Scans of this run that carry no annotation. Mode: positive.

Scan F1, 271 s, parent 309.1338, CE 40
63.0176 | 50 / 140.0752 | 213 / 141.0785 | 999

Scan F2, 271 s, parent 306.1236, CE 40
62.0143 | 46 / 63.0176 | 49 / 139.0719 | 103 / 140.0752 | 637 / 141.0785 | 999

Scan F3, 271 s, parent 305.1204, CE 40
62.0142 | 67 / 63.0176 | 37 / 136.0618 | 32 / 137.0654 | 32 / 138.0686 | 50 / 139.0719 | 244 / 140.0752 | 772 / 141.0785 | 999

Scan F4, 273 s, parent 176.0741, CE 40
60.0559 | 37 / 70.0652 | 66 / 88.0216 | 30 / 111.0810 | 39 / 127.1043 | 191 / 128.1076 | 999

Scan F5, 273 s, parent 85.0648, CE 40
53.0025 | 30 / 56.0500 | 39 / 57.0704 | 26 / 61.0286 | 24 / 67.0542 | 50 / 71.0499 | 20 / 85.0648 | 999

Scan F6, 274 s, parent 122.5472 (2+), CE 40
56.9651 | 220 / 58.5048 | 113 / 61.0074 | 46 / 67.5099 | 149 / 70.0126 | 380 / 74.0786 | 60 / 76.0942 | 51 / 76.5151 | 36 / 79.0178 | 999 / 79.5197 | 50 / 88.0231 | 398 / 100.0413 | 50

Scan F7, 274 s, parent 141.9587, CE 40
56.9425 | 37 / 56.9651 | 65 / 61.0074 | 42 / 70.0126 | 347 / 72.9371 | 51 / 79.0178 | 999 / 84.9597 | 41 / 88.0231 | 403 / 100.0413 | 57 / 113.9637 | 35 / 120.0235 | 77

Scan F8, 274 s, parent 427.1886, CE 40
124.0790 | 81 / 140.0751 | 225 / 141.0784 | 999 / 166.0543 | 59 / 167.0577 | 348 / 168.0611 | 285

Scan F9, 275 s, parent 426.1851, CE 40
124.0789 | 69 / 140.0751 | 269 / 141.0784 | 999 / 166.0543 | 86 / 167.0577 | 422 / 168.0611 | 254

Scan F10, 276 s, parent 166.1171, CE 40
84.9597 | 999 / 89.0701 | 35 / 90.0735 | 130 / 102.9703 | 53 / 120.0808 | 708 / 121.0841 | 293 / 122.0876 | 36

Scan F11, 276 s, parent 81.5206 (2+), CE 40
53.0026 | 355 / 53.0389 | 45 / 55.0545 | 252 / 56.9651 | 254 / 59.5214 | 94 / 67.5100 | 154 / 71.0291 | 329 / 76.5151 | 35 / 79.0542 | 97 / 83.0490 | 116 / 83.0604 | 323 / 84.0808 | 999

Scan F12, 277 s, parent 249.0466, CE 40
57.0523 | 38 / 72.0436 | 90 / 73.0469 | 258 / 75.0626 | 52 / 85.0469 | 30 / 85.0648 | 30 / 86.0503 | 66 / 88.0385 | 33 / 89.0418 | 86 / 98.9842 | 999 / 101.0418 | 125 / 102.0452 | 292 / 104.0608 | 52 / 120.0444 | 40

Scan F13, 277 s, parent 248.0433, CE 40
57.0523 | 31 / 72.0436 | 93 / 73.0469 | 219 / 75.0626 | 50 / 86.0502 | 61 / 88.0385 | 41 / 89.0418 | 89 / 98.9842 | 999 / 100.0385 | 49 / 101.0418 | 135 / 102.0452 | 263 / 104.0608 | 44 / 156.0047 | 33

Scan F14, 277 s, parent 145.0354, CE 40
70.0126 | 35 / 79.0178 | 75 / 86.0963 | 36 / 88.0231 | 31 / 98.0696 | 42 / 122.0192 | 90 / 126.0645 | 314 / 127.0678 | 999

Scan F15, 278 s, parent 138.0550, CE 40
91.1131 | 48 / 92.0494 | 35 / 98.9841 | 71 / 120.0443 | 999 / 121.0476 | 408 / 122.0510 | 43

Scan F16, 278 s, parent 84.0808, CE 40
53.0027 | 62 / 84.0809 | 999

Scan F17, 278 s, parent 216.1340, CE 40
125.0889 | 44 / 126.0922 | 127 / 141.1112 | 69 / 153.1112 | 82 / 154.0871 | 398 / 154.1143 | 179 / 155.0903 | 999 / 168.1221 | 44 / 169.1254 | 98 / 181.0972 | 56 / 198.1044 | 199 / 199.1077 | 432

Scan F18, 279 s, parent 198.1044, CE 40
124.0853 | 30 / 125.0888 | 153 / 126.0921 | 362 / 153.0840 | 88 / 153.1112 | 111 / 154.0871 | 444 / 154.1143 | 210 / 155.0903 | 999 / 180.0937 | 48 / 181.0971 | 71 / 198.1043 | 53

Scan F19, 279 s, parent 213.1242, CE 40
125.0888 | 92 / 126.0921 | 36 / 140.1077 | 68 / 152.0809 | 59 / 152.1079 | 80 / 153.0837 | 338 / 153.1110 | 185 / 154.0869 | 999 / 155.0902 | 216 / 167.1187 | 43 / 168.1219 | 103 / 179.0904 | 30 / 180.0937 | 59 / 196.0976 | 68 / 197.1010 | 250 / 198.1042 | 528

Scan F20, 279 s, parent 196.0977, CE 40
116.9681 | 208 / 124.0855 | 84 / 125.0888 | 295 / 126.0921 | 121 / 152.0809 | 50 / 152.1080 | 95 / 153.0838 | 331 / 153.1110 | 225 / 154.0870 | 999 / 155.0903 | 216 / 179.0905 | 41 / 180.0938 | 83

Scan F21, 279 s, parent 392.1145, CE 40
73.0471 | 32 / 88.0386 | 83 / 89.0419 | 188 / 98.9843 | 216 / 101.0420 | 44 / 102.0453 | 85 / 125.0614 | 38 / 126.0647 | 305 / 127.0680 | 999 / 129.0918 | 63 / 144.0753 | 42 / 145.0786 | 125 / 149.0235 | 88

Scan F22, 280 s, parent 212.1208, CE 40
124.0855 | 82 / 125.0888 | 70 / 126.0922 | 31 / 139.1045 | 74 / 140.1078 | 43 / 150.0740 | 30 / 151.0774 | 58 / 151.1048 | 66 / 152.0805 | 245 / 152.1077 | 237 / 153.0837 | 999 / 153.1098 | 59 / 154.0870 | 595 / 155.0903 | 93 / 166.1154 | 35 / 167.1188 | 132 / 168.1222 | 35 / 179.0904 | 82 / 194.0909 | 35 / 195.0942 | 70 / 196.0976 | 294 / 197.1010 | 728

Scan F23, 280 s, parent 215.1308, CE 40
125.0888 | 59 / 126.0921 | 110 / 141.1112 | 66 / 153.0841 | 82 / 153.1113 | 105 / 154.0871 | 469 / 154.1143 | 197 / 155.0904 | 999 / 168.1219 | 52 / 169.1255 | 97 / 181.0970 | 60 / 197.1008 | 65 / 198.1044 | 266 / 199.1077 | 476

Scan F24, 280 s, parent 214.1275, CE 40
125.0888 | 75 / 126.0921 | 114 / 140.1079 | 46 / 141.1111 | 73 / 152.1088 | 36 / 153.0839 | 159 / 153.1112 | 133 / 154.0870 | 744 / 154.1142 | 172 / 155.0903 | 999 / 168.1221 | 78 / 169.1254 | 97 / 180.0938 | 53 / 181.0971 | 47 / 197.1009 | 113 / 198.1043 | 389 / 199.1077 | 443

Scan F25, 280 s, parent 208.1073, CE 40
84.9598 | 65 / 118.0655 | 59 / 119.0687 | 126 / 120.0721 | 54 / 133.0843 | 79 / 134.0876 | 38 / 145.0843 | 176 / 146.0603 | 202 / 146.0875 | 131 / 147.0635 | 999 / 147.0890 | 33 / 148.0669 | 576 / 149.0702 | 146 / 150.0737 | 34 / 160.0952 | 95 / 161.0985 | 71 / 171.0638 | 63 / 172.0666 | 47 / 189.0741 | 396 / 190.0775 | 343 / 191.0809 | 124 / 192.0841 | 51

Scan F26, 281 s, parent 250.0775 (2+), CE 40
69.0336 | 37 / 73.0470 | 102 / 84.0807 | 30 / 89.0418 | 36 / 92.0495 | 70 / 97.0286 | 68 / 98.9842 | 519 / 101.0419 | 31 / 102.0453 | 149 / 120.0445 | 999 / 121.0478 | 385 / 121.0648 | 673 / 122.0512 | 62 / 122.0681 | 273 / 123.0711 | 56 / 127.1044 | 31 / 128.1076 | 156 / 138.0915 | 53 / 140.1079 | 32 / 147.0634 | 33 / 175.1164 | 88 / 190.0773 | 58 / 191.0806 | 38

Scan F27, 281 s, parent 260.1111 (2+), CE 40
70.0653 | 38 / 72.0808 | 59 / 76.0943 | 39 / 84.0444 | 227 / 84.0806 | 43 / 86.0964 | 605 / 87.0997 | 81 / 91.1133 | 37 / 97.0660 | 40 / 98.0697 | 81 / 98.9843 | 148 / 102.0451 | 51 / 104.1070 | 205 / 105.1105 | 119 / 124.9997 | 40 / 125.0612 | 60 / 126.0646 | 374 / 127.0679 | 999 / 128.0883 | 300 / 129.0917 | 717 / 130.0499 | 81 / 132.1020 | 172 / 144.0811 | 67 / 146.1183 | 53 / 159.0918 | 47 / 178.0725 | 50 / 198.0207 | 42 / 198.1127 | 81 / 215.0268 | 32 / 216.0306 | 54 / 244.1171 | 31

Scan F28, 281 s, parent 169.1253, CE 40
62.0142 | 195 / 63.0176 | 999 / 65.0133 | 44 / 72.0443 | 32 / 73.0470 | 63 / 77.0330 | 243 / 78.0364 | 936 / 80.0322 | 41 / 84.9597 | 190 / 86.0964 | 126 / 88.9526 | 35 / 89.0709 | 31 / 101.0419 | 41 / 102.0452 | 153 / 107.0347 | 69 / 121.0842 | 135 / 122.0874 | 88 / 126.0920 | 85 / 128.9508 | 55 / 139.0951 | 56 / 140.1078 | 82 / 141.1110 | 202 / 151.0518 | 47 / 152.1256 | 42 / 169.1250 | 152

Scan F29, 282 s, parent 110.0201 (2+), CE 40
77.9988 | 279 / 79.0179 | 39 / 86.0064 | 40 / 86.5056 | 38 / 87.0040 | 999 / 87.5056 | 43 / 88.0042 | 79 / 96.0093 | 67 / 113.9637 | 329 / 131.9742 | 94

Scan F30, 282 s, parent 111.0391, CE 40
77.9987 | 175 / 79.0179 | 41 / 86.0064 | 33 / 87.0040 | 999 / 88.0041 | 91 / 89.0018 | 34 / 96.0093 | 102 / 97.0095 | 31

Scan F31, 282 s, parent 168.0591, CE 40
62.0142 | 50 / 63.0175 | 175 / 77.0330 | 54 / 78.0364 | 172 / 84.9597 | 999 / 86.0964 | 35 / 102.9702 | 47 / 109.0648 | 31 / 120.0807 | 281 / 121.0841 | 241 / 122.0874 | 55 / 128.9508 | 52

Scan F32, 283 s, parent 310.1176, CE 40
63.0176 | 83 / 72.0436 | 45 / 73.0470 | 44 / 78.0364 | 46 / 88.0578 | 69 / 125.0612 | 145 / 126.0645 | 735 / 127.0678 | 999 / 128.1076 | 124 / 141.0783 | 61 / 175.1166 | 34

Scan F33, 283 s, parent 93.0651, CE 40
62.0240 | 123 / 71.0291 | 999 / 75.0909 | 48 / 76.0942 | 137 / 80.0344 | 134 / 93.0650 | 55

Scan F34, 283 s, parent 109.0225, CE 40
77.9988 | 174 / 86.0064 | 56 / 87.0041 | 999 / 96.0093 | 85

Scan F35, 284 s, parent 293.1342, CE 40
72.0436 | 34 / 73.0470 | 60 / 102.0914 | 80 / 120.0808 | 45 / 123.1169 | 39 / 125.0612 | 60 / 126.0646 | 428 / 127.0679 | 999 / 202.1074 | 36

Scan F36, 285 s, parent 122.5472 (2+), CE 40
56.9651 | 213 / 58.5048 | 127 / 61.0076 | 53 / 67.5100 | 126 / 70.0126 | 397 / 74.0786 | 42 / 76.0943 | 33 / 76.5152 | 43 / 79.0179 | 999 / 79.5197 | 57 / 88.0231 | 415 / 93.0528 | 43 / 100.0413 | 46

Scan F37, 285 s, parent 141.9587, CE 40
56.9651 | 59 / 61.0074 | 36 / 70.0126 | 344 / 72.9371 | 44 / 79.0178 | 999 / 84.9597 | 59 / 88.0231 | 417 / 100.0413 | 67 / 113.9637 | 31 / 120.0235 | 70 / 125.0610 | 49

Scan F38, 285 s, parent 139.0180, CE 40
56.9651 | 147 / 74.0965 | 55 / 91.1132 | 187 / 92.0495 | 46 / 116.9720 | 44 / 120.0444 | 999 / 121.0396 | 97 / 121.0477 | 432 / 122.0510 | 92

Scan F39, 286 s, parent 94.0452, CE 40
62.0240 | 91 / 67.0544 | 63 / 71.0291 | 999 / 72.0279 | 142 / 76.0942 | 113 / 80.0343 | 167 / 81.0331 | 42 / 92.0526 | 70

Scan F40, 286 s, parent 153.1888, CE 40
70.9418 | 37 / 71.9403 | 32 / 72.9371 | 615 / 75.0909 | 58 / 76.0942 | 287 / 88.0042 | 88 / 88.0577 | 88 / 89.0019 | 38 / 89.0975 | 64 / 90.9476 | 145 / 97.0095 | 41 / 111.9683 | 55 / 113.9636 | 999 / 114.0912 | 38 / 119.1354 | 56 / 131.9742 | 171 / 136.1620 | 33

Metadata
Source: Caenorhabditis elegans
Method: positive mode
Extract: Unfractionated
Treatment: heat shock
Study: Heatshock response of C. elegans using IROA (II)
Accession: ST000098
